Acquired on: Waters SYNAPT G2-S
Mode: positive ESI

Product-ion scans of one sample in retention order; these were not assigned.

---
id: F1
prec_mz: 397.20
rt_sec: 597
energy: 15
mz_array: [119.00, 137.02, 145.04, 157.13, 179.05, 181.08, 181.11, 182.94, 183.14, 192.51, 195.05, 197.01, 199.15, 208.10, 211.07, 213.05, 213.07, 237.10, 239.13, 252.13, 272.10, 303.31, 309.14, 321.14, 339.19, 351.26, 378.30, 378.32, 379.31, 380.29, 381.32, 383.32, 397.13, 397.19, 397.25, 397.33]
intensity_array: [20, 19, 9, 9, 22, 22, 16, 9, 10, 9, 13, 23, 10, 8, 15, 18, 14, 13, 8, 9, 13, 17, 8, 26, 12, 11, 19, 16, 15, 13, 40, 10, 16, 100, 14, 8]

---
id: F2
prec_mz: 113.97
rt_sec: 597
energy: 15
mz_array: [59.01]
intensity_array: [100]

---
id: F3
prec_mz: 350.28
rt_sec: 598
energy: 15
mz_array: [59.04, 87.03, 87.07, 88.07, 89.05, 91.03, 115.07, 115.10, 116.11, 117.08, 143.10, 143.10, 165.09, 171.13, 172.14, 176.99, 350.28]
intensity_array: [13, 12, 50, 9, 15, 10, 19, 100, 4, 7, 5, 30, 5, 43, 6, 4, 17]

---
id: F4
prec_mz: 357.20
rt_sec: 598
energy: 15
mz_array: [111.09, 119.01, 128.07, 130.08, 133.85, 137.02, 144.08, 150.14, 160.13, 179.05, 179.98, 180.06, 190.89, 194.97, 195.05, 201.18, 208.87, 219.08, 225.04, 227.16, 237.10, 243.06, 247.30, 249.03, 253.11, 253.13, 257.17, 280.09, 297.27, 318.81, 323.89, 326.24, 353.25, 357.28, 357.29, 357.33]
intensity_array: [37, 88, 18, 22, 35, 39, 22, 18, 15, 100, 22, 29, 23, 17, 62, 16, 15, 23, 39, 24, 30, 42, 19, 15, 27, 26, 24, 26, 19, 20, 35, 17, 15, 23, 38, 27]

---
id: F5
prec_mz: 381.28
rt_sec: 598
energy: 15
mz_array: [85.11, 108.99, 123.00, 127.00, 135.04, 135.07, 137.14, 147.00, 161.99, 166.09, 177.03, 179.05, 180.05, 181.04, 184.05, 187.09, 213.14, 225.07, 226.01, 226.08, 226.88, 235.10, 238.65, 240.25, 241.25, 251.00, 262.16, 262.27, 276.29, 278.21, 278.21, 297.27, 323.27, 324.28, 365.26, 381.28]
intensity_array: [3, 8, 3, 2, 3, 6, 4, 3, 3, 3, 4, 11, 4, 3, 3, 3, 3, 5, 5, 4, 4, 2, 4, 38, 3, 3, 3, 3, 5, 7, 2, 4, 27, 4, 3, 100]

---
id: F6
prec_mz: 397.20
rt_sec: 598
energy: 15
mz_array: [79.06, 91.06, 119.01, 121.01, 137.02, 179.05, 180.05, 181.05, 183.08, 189.07, 195.05, 196.04, 197.06, 207.10, 213.07, 219.09, 221.08, 236.18, 237.09, 237.10, 238.16, 239.11, 255.09, 255.11, 257.21, 285.81, 309.18, 351.22, 355.32, 378.32, 378.98, 381.24, 381.32, 382.32, 388.93, 397.19]
intensity_array: [14, 11, 20, 23, 18, 51, 19, 9, 9, 10, 16, 15, 19, 15, 10, 9, 14, 10, 12, 19, 13, 9, 10, 11, 18, 9, 17, 11, 11, 23, 9, 9, 10, 25, 8, 100]

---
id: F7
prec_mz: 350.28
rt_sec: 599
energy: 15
mz_array: [59.04, 63.00, 86.67, 87.03, 87.07, 88.07, 89.05, 91.03, 105.08, 115.07, 115.10, 116.10, 126.30, 131.94, 143.10, 171.13, 189.11, 248.13, 271.63, 350.28]
intensity_array: [8, 5, 5, 9, 100, 7, 9, 13, 5, 38, 79, 15, 6, 6, 38, 54, 5, 6, 4, 12]

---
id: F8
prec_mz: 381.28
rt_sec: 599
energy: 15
mz_array: [95.09, 101.84, 125.11, 129.02, 133.08, 151.08, 161.04, 179.05, 181.05, 195.05, 208.87, 240.25, 245.10, 246.98, 247.22, 270.17, 272.64, 278.21, 280.10, 281.11, 282.11, 283.16, 298.66, 303.26, 323.16, 323.27, 325.27, 326.25, 336.33, 338.33, 349.18, 364.29, 367.33, 381.22, 381.25, 381.28]
intensity_array: [10, 9, 6, 8, 5, 9, 10, 31, 18, 19, 6, 87, 7, 5, 6, 5, 13, 8, 7, 13, 6, 6, 9, 7, 11, 23, 7, 7, 5, 6, 6, 5, 9, 5, 6, 100]

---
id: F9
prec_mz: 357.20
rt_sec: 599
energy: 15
mz_array: [62.00, 96.55, 105.04, 119.01, 121.02, 121.03, 135.07, 135.42, 136.98, 147.12, 153.30, 172.10, 172.82, 179.05, 180.05, 192.99, 195.04, 196.05, 197.05, 197.06, 207.08, 211.12, 213.06, 215.06, 226.08, 229.75, 231.18, 233.96, 255.09, 257.92, 270.31, 276.27, 286.27, 300.20, 340.27, 357.28]
intensity_array: [23, 19, 28, 50, 20, 28, 31, 24, 23, 19, 32, 20, 19, 80, 100, 26, 81, 20, 24, 38, 38, 18, 20, 18, 52, 31, 17, 20, 28, 24, 73, 38, 25, 25, 47, 29]

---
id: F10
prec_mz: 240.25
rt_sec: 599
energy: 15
mz_array: [69.08, 81.08, 90.95, 95.09, 101.74, 105.07, 109.11, 114.96, 116.06, 122.02, 134.12, 137.90, 140.07, 141.11, 143.09, 148.05, 152.07, 157.98, 162.95, 167.10, 176.50, 178.98, 179.98, 181.06, 194.04, 194.99, 195.98, 197.06, 198.09, 199.02, 208.99, 212.13, 218.96, 237.94, 240.19, 240.25]
intensity_array: [3, 3, 5, 3, 2, 3, 6, 2, 18, 9, 4, 3, 2, 7, 3, 2, 7, 4, 4, 5, 4, 3, 3, 5, 3, 6, 2, 9, 5, 2, 3, 6, 3, 3, 2, 100]

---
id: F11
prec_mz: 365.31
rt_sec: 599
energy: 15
mz_array: [77.04, 121.07, 122.94, 126.06, 126.11, 132.88, 137.98, 165.18, 190.94, 191.16, 194.51, 207.17, 231.10, 240.12, 240.25, 241.25, 243.17, 246.36, 262.24, 263.08, 263.15, 263.16, 263.24, 276.22, 279.13, 282.15, 307.30, 308.30, 309.03, 322.18, 324.19, 328.00, 347.22, 360.21, 365.20, 365.31]
intensity_array: [7, 8, 11, 23, 7, 7, 6, 7, 8, 7, 7, 6, 7, 7, 55, 9, 7, 7, 58, 7, 6, 6, 6, 6, 11, 13, 93, 14, 18, 7, 7, 10, 14, 9, 28, 100]

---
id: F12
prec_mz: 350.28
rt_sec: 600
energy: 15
mz_array: [59.03, 86.07, 87.07, 89.05, 89.05, 103.07, 105.08, 115.07, 115.10, 116.07, 116.10, 117.08, 117.10, 118.08, 143.10, 144.10, 151.13, 171.13, 172.10, 172.13, 178.09, 210.41, 310.11, 336.34, 350.28]
intensity_array: [21, 4, 80, 19, 6, 5, 5, 34, 100, 9, 6, 5, 6, 4, 33, 5, 4, 56, 5, 7, 6, 5, 5, 5, 31]

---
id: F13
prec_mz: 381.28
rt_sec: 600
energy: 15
mz_array: [96.98, 128.88, 136.92, 141.99, 147.10, 149.14, 179.05, 181.04, 181.06, 195.04, 195.52, 197.04, 208.86, 219.09, 223.05, 237.08, 239.93, 240.25, 240.25, 240.27, 241.25, 243.27, 244.09, 249.08, 281.11, 281.14, 282.26, 323.27, 340.24, 347.86, 364.31, 367.31, 381.22, 381.26, 381.28, 381.32]
intensity_array: [5, 8, 6, 4, 7, 5, 6, 5, 5, 9, 7, 5, 6, 5, 6, 5, 5, 13, 24, 4, 11, 5, 5, 11, 5, 7, 11, 10, 6, 5, 5, 6, 6, 5, 100, 6]

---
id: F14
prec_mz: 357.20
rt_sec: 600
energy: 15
mz_array: [71.05, 75.03, 78.99, 99.03, 105.08, 115.07, 119.00, 119.01, 142.09, 146.07, 149.07, 179.05, 179.21, 180.05, 193.12, 195.05, 196.04, 198.07, 207.08, 219.08, 235.13, 239.07, 255.08, 256.19, 256.25, 268.29, 297.10, 299.09, 313.20, 318.11, 319.12, 331.34, 341.05, 341.32, 343.27, 357.29]
intensity_array: [38, 29, 21, 32, 23, 34, 18, 30, 34, 17, 24, 97, 41, 100, 29, 17, 38, 20, 17, 17, 30, 18, 27, 22, 26, 48, 20, 26, 36, 25, 21, 20, 19, 18, 31, 20]

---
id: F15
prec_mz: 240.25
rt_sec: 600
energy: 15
mz_array: [55.06, 58.97, 77.12, 95.09, 108.09, 109.11, 113.88, 114.99, 115.99, 123.09, 135.13, 136.53, 142.09, 143.10, 155.00, 161.97, 162.15, 165.09, 166.09, 167.10, 167.41, 169.11, 171.82, 173.11, 181.13, 183.19, 186.11, 192.99, 195.01, 197.04, 198.04, 199.11, 213.07, 223.09, 240.25, 240.25]
intensity_array: [31, 15, 16, 38, 12, 10, 26, 23, 15, 18, 9, 30, 19, 25, 11, 10, 19, 11, 11, 10, 19, 25, 59, 30, 15, 17, 12, 14, 12, 14, 13, 39, 22, 12, 98, 100]

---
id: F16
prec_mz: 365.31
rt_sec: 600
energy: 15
mz_array: [81.08, 121.04, 165.15, 173.15, 189.01, 190.95, 203.06, 209.02, 240.09, 240.25, 240.25, 240.64, 241.26, 242.26, 247.09, 255.16, 260.17, 262.22, 262.23, 263.23, 265.10, 265.10, 285.06, 291.27, 303.16, 305.14, 307.30, 308.30, 309.03, 309.04, 325.06, 327.99, 365.23, 365.24, 365.31, 365.38]
intensity_array: [8, 7, 9, 7, 9, 7, 7, 7, 12, 9, 20, 7, 13, 7, 7, 6, 7, 7, 21, 14, 11, 7, 7, 16, 7, 8, 69, 27, 23, 9, 6, 7, 10, 12, 100, 10]

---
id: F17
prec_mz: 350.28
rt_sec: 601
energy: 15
mz_array: [59.04, 60.12, 87.03, 87.07, 88.07, 89.05, 89.16, 91.03, 96.05, 104.29, 105.08, 110.38, 115.07, 115.10, 116.10, 117.10, 142.06, 143.10, 144.10, 170.40, 171.13, 171.41, 172.13, 174.25, 181.20, 181.59, 191.34, 204.19, 208.50, 233.15, 233.83, 245.34, 266.91, 312.04, 350.28, 350.29]
intensity_array: [14, 7, 12, 74, 6, 19, 5, 6, 5, 6, 8, 6, 34, 100, 5, 16, 9, 31, 13, 4, 61, 5, 11, 5, 5, 5, 5, 5, 8, 5, 4, 5, 5, 6, 19, 9]

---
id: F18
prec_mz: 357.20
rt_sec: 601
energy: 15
mz_array: [51.84, 77.03, 85.02, 91.06, 107.08, 118.14, 119.01, 119.09, 133.04, 172.87, 179.03, 179.05, 181.03, 186.73, 189.50, 190.06, 195.04, 197.06, 216.89, 225.21, 229.10, 239.08, 247.06, 248.28, 256.08, 262.94, 286.27, 292.95, 297.14, 339.15, 340.20, 341.96, 342.35, 346.58, 346.67, 357.29]
intensity_array: [20, 27, 15, 18, 14, 25, 57, 24, 22, 15, 14, 84, 16, 21, 15, 20, 100, 34, 14, 25, 37, 57, 17, 24, 16, 22, 17, 37, 17, 18, 24, 20, 26, 18, 18, 19]

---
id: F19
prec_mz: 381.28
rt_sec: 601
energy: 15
mz_array: [53.69, 58.01, 98.98, 115.06, 116.07, 142.05, 142.16, 153.01, 159.08, 165.05, 179.05, 179.11, 180.05, 183.19, 194.08, 195.04, 195.05, 222.15, 225.06, 229.65, 233.40, 235.08, 235.15, 236.27, 240.25, 240.26, 249.10, 255.08, 257.17, 276.60, 300.03, 323.27, 343.82, 379.15, 381.28, 381.29]
intensity_array: [21, 35, 20, 40, 23, 36, 25, 33, 22, 21, 45, 28, 21, 24, 24, 54, 36, 19, 21, 21, 24, 24, 20, 51, 39, 24, 25, 100, 26, 23, 23, 70, 28, 28, 87, 47]

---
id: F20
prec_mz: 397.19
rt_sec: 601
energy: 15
mz_array: [67.19, 75.03, 110.24, 119.01, 135.00, 137.02, 138.55, 139.06, 141.01, 153.14, 156.09, 160.54, 163.11, 179.05, 180.05, 195.04, 196.61, 219.08, 221.10, 223.86, 237.09, 239.93, 256.09, 274.10, 305.27, 306.02, 336.24, 344.28, 353.15, 360.24, 381.32, 381.34, 381.66, 382.33, 397.19, 397.32]
intensity_array: [4, 8, 4, 6, 6, 6, 5, 5, 5, 4, 8, 6, 4, 7, 5, 19, 6, 5, 5, 5, 6, 4, 5, 6, 5, 4, 4, 6, 6, 5, 29, 7, 4, 11, 100, 5]

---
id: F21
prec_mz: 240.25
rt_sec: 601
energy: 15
mz_array: [91.06, 112.12, 114.00, 115.99, 117.34, 121.07, 129.08, 137.05, 137.06, 139.01, 139.12, 140.94, 141.14, 142.98, 143.09, 152.07, 154.05, 158.09, 159.09, 166.99, 171.04, 185.15, 191.02, 192.99, 193.06, 197.08, 199.10, 199.13, 212.63, 213.34, 224.25, 225.12, 228.11, 229.08, 240.19, 240.25]
intensity_array: [7, 5, 6, 13, 4, 12, 12, 8, 6, 5, 5, 10, 5, 6, 8, 14, 6, 6, 5, 4, 7, 11, 5, 8, 11, 19, 10, 10, 22, 17, 8, 13, 5, 5, 5, 100]

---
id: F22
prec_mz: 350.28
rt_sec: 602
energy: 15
mz_array: [59.04, 61.02, 87.03, 87.07, 88.07, 89.05, 89.05, 91.03, 97.48, 115.07, 115.10, 116.06, 116.07, 116.10, 117.08, 134.98, 143.10, 143.10, 147.00, 171.13, 171.14, 172.14, 200.85, 227.88, 235.64, 253.16, 269.14, 281.20, 283.19, 312.04, 313.05, 350.28]
intensity_array: [13, 12, 6, 100, 10, 15, 10, 7, 4, 23, 96, 5, 6, 7, 9, 9, 5, 21, 4, 55, 15, 5, 5, 5, 5, 4, 4, 5, 4, 7, 5, 20]

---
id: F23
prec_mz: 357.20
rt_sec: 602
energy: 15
mz_array: [75.03, 75.04, 78.99, 119.00, 119.01, 121.02, 121.07, 125.02, 137.05, 147.10, 161.11, 167.10, 169.11, 179.05, 191.10, 194.97, 195.05, 195.98, 196.18, 227.12, 233.58, 238.51, 253.11, 255.09, 273.15, 274.47, 277.89, 279.16, 306.17, 307.12, 314.17, 320.89, 324.19, 339.26, 342.34, 357.29]
intensity_array: [10, 14, 8, 8, 17, 7, 8, 9, 13, 6, 7, 9, 11, 100, 6, 12, 11, 6, 8, 9, 11, 10, 6, 12, 7, 7, 10, 8, 7, 8, 8, 7, 6, 6, 7, 7]

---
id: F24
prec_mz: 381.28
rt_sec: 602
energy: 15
mz_array: [105.08, 135.01, 143.98, 151.04, 157.89, 174.14, 178.03, 179.05, 179.07, 180.05, 184.05, 195.04, 199.00, 208.87, 212.54, 215.06, 219.15, 254.88, 255.08, 255.09, 265.03, 267.12, 279.12, 279.17, 291.08, 297.14, 308.23, 323.27, 334.41, 338.18, 343.21, 343.26, 364.18, 364.30, 381.22, 381.28]
intensity_array: [18, 11, 12, 9, 9, 8, 7, 28, 8, 20, 7, 36, 7, 14, 11, 8, 11, 12, 11, 12, 9, 10, 11, 7, 8, 7, 11, 10, 10, 10, 7, 9, 9, 8, 7, 100]

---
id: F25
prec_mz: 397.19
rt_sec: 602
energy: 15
mz_array: [107.06, 119.01, 120.09, 121.02, 141.08, 155.04, 168.08, 179.05, 180.05, 181.05, 195.05, 196.05, 197.06, 202.99, 209.71, 220.08, 226.13, 236.18, 237.09, 255.09, 256.88, 264.19, 267.06, 273.21, 278.17, 293.21, 318.81, 336.07, 359.21, 380.22, 381.33, 382.32, 392.91, 397.19, 397.25, 397.31]
intensity_array: [6, 19, 4, 7, 6, 4, 5, 36, 6, 4, 14, 4, 9, 7, 8, 5, 5, 4, 10, 4, 4, 5, 5, 4, 7, 5, 7, 8, 6, 5, 18, 13, 6, 100, 7, 13]

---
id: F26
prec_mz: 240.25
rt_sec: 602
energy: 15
mz_array: [74.05, 86.04, 109.11, 115.06, 119.50, 124.08, 126.90, 128.07, 130.98, 136.98, 137.17, 138.97, 139.00, 142.08, 142.17, 150.04, 153.03, 157.11, 159.08, 160.00, 165.08, 166.00, 167.10, 167.43, 169.08, 180.09, 181.09, 184.12, 194.97, 196.96, 196.99, 198.11, 200.28, 208.14, 240.25, 240.26]
intensity_array: [26, 41, 10, 26, 13, 13, 10, 25, 11, 45, 9, 10, 23, 27, 25, 8, 11, 14, 33, 20, 29, 10, 25, 12, 10, 12, 8, 10, 51, 28, 12, 11, 14, 16, 100, 33]

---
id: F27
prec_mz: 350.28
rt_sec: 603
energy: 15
mz_array: [59.04, 86.52, 87.03, 87.07, 88.07, 89.05, 91.03, 115.07, 115.10, 116.10, 116.11, 117.08, 143.06, 143.10, 162.99, 171.13, 172.13, 201.43, 238.66, 251.22, 350.29]
intensity_array: [12, 6, 8, 76, 6, 7, 4, 24, 100, 10, 10, 5, 7, 17, 6, 43, 8, 5, 4, 4, 19]

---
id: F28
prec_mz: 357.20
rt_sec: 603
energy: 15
mz_array: [62.43, 102.05, 105.08, 111.26, 114.15, 119.01, 119.09, 120.99, 123.33, 131.57, 132.09, 142.09, 145.06, 155.10, 166.07, 179.05, 181.04, 182.09, 183.10, 186.71, 197.04, 197.05, 208.84, 239.17, 255.09, 257.09, 274.08, 280.00, 289.84, 313.33, 315.12, 315.86, 325.98, 332.15, 342.27, 355.31]
intensity_array: [19, 16, 20, 14, 14, 69, 25, 17, 23, 36, 14, 14, 23, 20, 32, 100, 41, 17, 19, 17, 19, 17, 14, 74, 27, 14, 23, 15, 16, 20, 20, 14, 14, 15, 18, 24]

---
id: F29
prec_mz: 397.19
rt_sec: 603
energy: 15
mz_array: [80.06, 116.91, 119.01, 119.09, 121.02, 135.19, 179.05, 180.05, 183.11, 194.07, 195.04, 197.06, 200.13, 213.06, 213.07, 221.10, 224.17, 237.09, 249.11, 275.09, 293.71, 309.47, 310.18, 312.37, 325.87, 339.47, 365.26, 378.31, 380.31, 381.32, 381.35, 382.34, 383.34, 397.19, 397.25, 397.26]
intensity_array: [12, 18, 30, 13, 16, 8, 35, 8, 8, 7, 17, 11, 16, 11, 7, 7, 9, 12, 7, 12, 8, 8, 8, 7, 11, 11, 8, 10, 12, 29, 8, 8, 7, 100, 9, 10]

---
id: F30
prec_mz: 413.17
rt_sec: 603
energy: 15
mz_array: [107.09, 113.00, 121.11, 131.65, 133.11, 144.10, 157.11, 158.09, 161.15, 163.12, 169.11, 174.97, 179.05, 180.10, 185.20, 200.81, 201.18, 215.99, 237.19, 240.61, 253.90, 257.19, 258.10, 280.16, 297.30, 312.85, 321.32, 322.24, 353.17, 354.26, 397.33, 398.31, 411.24, 413.23, 413.28, 413.31]
intensity_array: [34, 33, 40, 45, 59, 34, 45, 39, 35, 100, 42, 56, 84, 39, 52, 70, 42, 55, 34, 34, 40, 36, 39, 43, 45, 46, 67, 42, 45, 59, 37, 81, 52, 33, 40, 50]

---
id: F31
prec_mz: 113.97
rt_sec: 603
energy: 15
mz_array: [54.91, 88.72]
intensity_array: [100, 97]

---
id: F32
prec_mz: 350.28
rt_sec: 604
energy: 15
mz_array: [59.04, 87.03, 87.07, 89.05, 89.07, 90.07, 106.08, 115.07, 115.10, 116.10, 117.08, 117.10, 133.12, 143.10, 144.11, 145.10, 171.13, 172.13, 188.30, 219.18, 268.12, 350.28]
intensity_array: [12, 8, 86, 12, 11, 5, 5, 16, 100, 7, 4, 6, 8, 30, 5, 5, 61, 7, 5, 4, 6, 19]

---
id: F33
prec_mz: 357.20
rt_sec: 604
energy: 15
mz_array: [102.08, 102.11, 115.06, 121.02, 131.09, 131.25, 136.00, 137.05, 139.84, 142.03, 147.96, 153.02, 159.09, 179.05, 180.05, 180.06, 181.05, 183.82, 195.04, 195.08, 202.11, 206.08, 214.87, 221.09, 228.19, 230.91, 237.10, 242.62, 245.00, 269.03, 273.10, 299.70, 308.99, 339.24, 340.29, 357.04]
intensity_array: [18, 16, 14, 10, 11, 10, 18, 25, 13, 16, 10, 10, 22, 100, 32, 19, 16, 44, 44, 30, 10, 11, 10, 10, 17, 19, 15, 26, 14, 13, 10, 12, 10, 20, 20, 14]

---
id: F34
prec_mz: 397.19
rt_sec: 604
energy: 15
mz_array: [69.07, 91.06, 119.01, 121.00, 121.02, 138.02, 142.43, 169.06, 179.05, 180.05, 190.94, 195.04, 195.05, 197.06, 199.05, 211.01, 219.08, 222.10, 227.11, 237.09, 239.17, 244.08, 248.24, 263.12, 270.24, 274.04, 339.19, 350.38, 360.30, 379.31, 381.32, 381.33, 382.33, 397.11, 397.18, 397.20]
intensity_array: [6, 13, 16, 16, 9, 8, 6, 9, 36, 15, 10, 7, 7, 15, 7, 8, 7, 7, 8, 25, 18, 9, 14, 8, 7, 10, 10, 11, 9, 8, 11, 19, 24, 9, 14, 100]

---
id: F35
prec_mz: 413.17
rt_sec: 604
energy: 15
mz_array: [105.08, 114.96, 116.89, 119.01, 119.10, 133.10, 145.11, 158.09, 159.02, 161.11, 172.11, 176.16, 183.13, 186.13, 187.16, 188.01, 188.17, 199.17, 201.18, 212.14, 215.16, 226.91, 227.12, 244.20, 245.22, 293.06, 309.29, 317.22, 319.34, 321.28, 321.29, 339.29, 343.16, 357.24, 387.18, 413.20]
intensity_array: [21, 39, 36, 25, 26, 23, 72, 21, 27, 66, 25, 25, 22, 27, 26, 24, 28, 100, 83, 29, 25, 21, 53, 26, 28, 58, 43, 29, 40, 81, 45, 51, 24, 72, 22, 34]

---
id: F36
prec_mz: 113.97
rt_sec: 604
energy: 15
mz_array: [58.86, 89.02, 89.88]
intensity_array: [46, 100, 25]

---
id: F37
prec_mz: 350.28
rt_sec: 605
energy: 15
mz_array: [54.64, 57.48, 59.03, 69.98, 72.82, 85.12, 87.07, 88.07, 89.05, 90.06, 91.03, 113.97, 115.07, 115.10, 116.06, 116.10, 117.08, 122.11, 127.64, 127.72, 132.97, 133.12, 134.11, 143.10, 171.13, 172.14, 194.45, 250.15, 297.21, 333.32, 350.29]
intensity_array: [4, 4, 7, 5, 5, 12, 72, 5, 14, 5, 4, 5, 32, 100, 5, 15, 9, 5, 6, 5, 5, 5, 6, 45, 79, 7, 10, 5, 4, 4, 16]

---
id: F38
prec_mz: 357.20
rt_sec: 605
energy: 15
mz_array: [77.01, 81.07, 119.01, 133.04, 139.13, 145.63, 148.50, 161.07, 179.05, 180.05, 181.05, 195.05, 195.08, 195.60, 197.06, 197.41, 198.05, 199.06, 212.26, 213.05, 214.18, 224.43, 240.51, 243.99, 255.09, 257.18, 269.23, 279.15, 284.27, 297.13, 305.10, 319.17, 338.30, 339.26, 351.77, 357.29]
intensity_array: [7, 14, 24, 8, 8, 36, 8, 10, 100, 9, 8, 21, 16, 10, 35, 13, 8, 9, 9, 8, 10, 10, 9, 10, 12, 11, 11, 10, 10, 17, 8, 7, 11, 8, 12, 9]

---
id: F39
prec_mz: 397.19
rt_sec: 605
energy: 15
mz_array: [75.03, 105.08, 114.99, 119.01, 119.09, 121.01, 157.07, 161.22, 170.11, 179.05, 179.39, 180.05, 180.05, 183.06, 195.04, 197.06, 198.06, 240.06, 255.08, 255.09, 264.16, 295.16, 300.18, 305.28, 315.88, 316.13, 322.95, 336.84, 365.27, 378.31, 381.30, 381.32, 381.66, 382.32, 383.70, 397.20]
intensity_array: [7, 7, 11, 18, 7, 7, 7, 9, 7, 58, 6, 8, 6, 6, 19, 8, 7, 9, 14, 17, 7, 6, 6, 7, 6, 10, 6, 14, 7, 15, 9, 47, 6, 13, 7, 100]

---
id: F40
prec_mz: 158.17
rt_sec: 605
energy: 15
mz_array: [72.94, 88.63, 89.04, 102.10, 103.11, 119.85, 128.07, 128.67, 130.98, 132.28, 142.87, 143.08, 152.54, 156.10, 158.10, 158.11, 158.17]
intensity_array: [9, 8, 34, 42, 28, 80, 18, 9, 8, 67, 11, 9, 12, 16, 17, 30, 100]
